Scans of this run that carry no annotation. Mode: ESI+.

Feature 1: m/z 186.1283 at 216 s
#Product m/z	rel. int.
75.0305	187
99.0640	371
127.0970	352
139.9997	143
145.1026	181
162.9759	44
163.1168	1000
164.1123	146
181.1209	54
186.1300	632

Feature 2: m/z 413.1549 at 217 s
#Product m/z	rel. int.
205.0426	120
217.0381	111
225.1609	87
232.0654	176
232.1165	31
233.0746	102
353.1644	193
355.1098	51
413.1531	1000

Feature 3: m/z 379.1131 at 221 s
#Product m/z	rel. int.
85.0641	138
215.0626	111
242.2251	48
379.1096	1000

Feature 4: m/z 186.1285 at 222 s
#Product m/z	rel. int.
99.0643	244
127.0922	170
141.9587	112
145.1050	478
163.1147	1000
164.1911	32
166.0738	167
181.1202	340
186.1325	609

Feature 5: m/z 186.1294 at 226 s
#Product m/z	rel. int.
127.0913	390
163.1137	1000
165.9766	31
181.1289	120
186.1297	261

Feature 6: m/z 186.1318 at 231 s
#Product m/z	rel. int.
99.0646	107
127.0904	81
143.9987	90
145.1021	223
145.9351	44
163.0092	101
163.1134	1000
181.1304	230
186.1306	520

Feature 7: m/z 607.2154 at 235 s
#Product m/z	rel. int.
191.0594	41
231.0611	77
410.1361	338
607.2150	1000

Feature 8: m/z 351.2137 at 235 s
#Product m/z	rel. int.
147.0418	101
179.0323	113
303.0852	106
314.2615	45
321.8734	73
351.2153	1000

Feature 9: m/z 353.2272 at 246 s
#Product m/z	rel. int.
225.1098	144
296.9139	114
321.6762	144
330.1885	294
341.9419	50
353.2254	1000

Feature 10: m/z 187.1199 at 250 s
#Product m/z	rel. int.
79.7359	125
144.9566	156
166.5740	120
187.1174	1000

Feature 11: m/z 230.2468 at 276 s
#Product m/z	rel. int.
122.7751	213
133.4198	43
133.4542	72
183.5072	123
218.6020	209
230.2443	1000

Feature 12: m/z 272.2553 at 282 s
#Product m/z	rel. int.
100.0760	166
252.8242	184
254.2454	613
254.7687	69
254.8322	83
255.2767	51
272.2574	1000

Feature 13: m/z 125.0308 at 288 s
#Product m/z	rel. int.
106.7958	128
125.0294	1000

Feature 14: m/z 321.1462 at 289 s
#Product m/z	rel. int.
209.1541	117
293.1521	337
321.1444	1000

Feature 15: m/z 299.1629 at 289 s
#Product m/z	rel. int.
123.1192	97
193.0679	62
210.1039	112
211.0761	131
241.1317	100
245.2829	62
256.1452	76
271.1668	91
274.0750	78
284.1546	59
299.1620	1000

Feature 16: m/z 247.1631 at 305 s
#Product m/z	rel. int.
124.0880	1000
124.9502	56
203.1772	241
205.1058	130
230.9888	46

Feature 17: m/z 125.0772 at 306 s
#Product m/z	rel. int.
84.9580	77
115.0076	117
125.0767	1000

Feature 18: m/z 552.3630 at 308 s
#Product m/z	rel. int.
509.7801	48
511.3348	1000
511.3793	155
511.6985	179
514.7971	48

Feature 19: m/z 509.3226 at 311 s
#Product m/z	rel. int.
504.2473	33
509.3210	1000

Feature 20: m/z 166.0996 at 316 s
#Product m/z	rel. int.
124.0828	503
131.0494	68
142.9984	233
166.1010	1000

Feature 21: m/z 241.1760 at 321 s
#Product m/z	rel. int.
241.1036	176
241.1792	1000
241.3815	49

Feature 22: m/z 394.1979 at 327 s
#Product m/z	rel. int.
289.2233	15
307.1663	134
352.2796	15
352.9516	15
353.1726	1000
354.1743	53
371.1774	117

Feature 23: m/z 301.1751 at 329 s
#Product m/z	rel. int.
129.0675	61
145.0617	107
171.0862	80
205.1190	283
217.1081	105
243.9917	54
245.1140	77
245.1483	113
245.2666	29
254.9209	130
259.1951	105
301.1781	1000

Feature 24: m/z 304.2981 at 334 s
#Product m/z	rel. int.
91.0534	116
142.9744	48
212.2369	251
232.0742	138
262.1548	130
304.2962	1000

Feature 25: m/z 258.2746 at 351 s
#Product m/z	rel. int.
80.9474	116
135.1126	57
199.0882	126
231.2477	83
258.2785	1000

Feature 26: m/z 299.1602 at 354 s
#Product m/z	rel. int.
99.0900	941
147.0439	921
183.0764	1000
203.1085	764
258.2744	647

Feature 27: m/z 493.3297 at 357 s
#Product m/z	rel. int.
471.7225	1000
486.9688	1000

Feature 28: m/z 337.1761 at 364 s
#Product m/z	rel. int.
306.1903	118
337.1777	1000

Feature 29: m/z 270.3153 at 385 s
#Product m/z	rel. int.
103.0389	122
155.7783	23
215.1064	117
270.3154	1000

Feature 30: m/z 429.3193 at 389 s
#Product m/z	rel. int.
234.0959	91
275.1324	100
345.2523	119
424.4077	37
429.3163	1000

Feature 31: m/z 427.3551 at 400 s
#Product m/z	rel. int.
199.1417	146
213.1515	28
219.1753	124
267.2096	202
331.2597	90
427.3548	1000

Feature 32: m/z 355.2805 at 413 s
#Product m/z	rel. int.
337.3082	108
352.0969	42
355.2808	1000

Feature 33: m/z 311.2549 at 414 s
#Product m/z	rel. int.
73.9649	51
149.1317	194
171.1332	122
311.2549	1000

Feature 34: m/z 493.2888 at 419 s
#Product m/z	rel. int.
166.5146	114
166.6069	31
296.7803	184
313.1723	80
493.2919	1000

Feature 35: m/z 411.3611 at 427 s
#Product m/z	rel. int.
107.0821	275
119.0848	163
120.8922	188
121.0977	145
123.1188	151
135.1127	149
149.1339	135
151.1411	112
161.1459	158
174.1394	124
175.1500	401
187.1441	39
189.1648	138
191.1935	133
201.1609	103
203.1760	367
207.8129	55
217.1930	232
231.2054	83
297.2636	78
298.1314	64
411.3570	1000

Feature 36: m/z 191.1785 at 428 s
#Product m/z	rel. int.
93.0656	190
95.0863	123
109.0991	219
111.1178	84
121.0999	106
191.1814	1000

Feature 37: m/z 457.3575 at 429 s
#Product m/z	rel. int.
93.0694	39
109.1027	89
121.1065	98
149.1315	69
163.1507	66
177.1244	53
189.1657	131
191.1813	163
203.1792	80
203.2103	90
207.1685	110
217.1960	80
233.2260	68
235.1701	75
247.1600	81
255.2066	81
315.2692	63
393.3466	65
407.3916	21
408.2508	59
411.3585	1000
412.3541	74
413.4246	29
413.6510	21
421.3443	68
439.3415	69
457.3508	536

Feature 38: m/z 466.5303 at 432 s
#Product m/z	rel. int.
214.2533	132
289.1796	179
460.3124	72
466.5294	1000

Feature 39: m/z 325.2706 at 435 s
#Product m/z	rel. int.
119.0826	181
283.1258	48
307.2622	209
325.2690	1000

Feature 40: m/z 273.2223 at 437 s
#Product m/z	rel. int.
95.0960	207
97.0622	169
111.0780	86
149.1316	162
163.1508	135
201.1648	274
203.1453	165
273.2214	1000

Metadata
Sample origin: Rosmarinus officinalis
MS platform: Maxis II qTOF
Study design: 3D molecular cartography of a rosemary plant, mapping metabolite distribution across plant zones and organs (leaf, stem, flower). Samples were taken from numbered zones of one plant, with solvent blanks included.
Run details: method: Maxis II qTOF; setting: plant zone 5; material: stem
Project: Rosmarinus officinalis - Rosemary plant - 3D molecular cartography
Keywords: Rosmary, 3d molecular cartography
Accession: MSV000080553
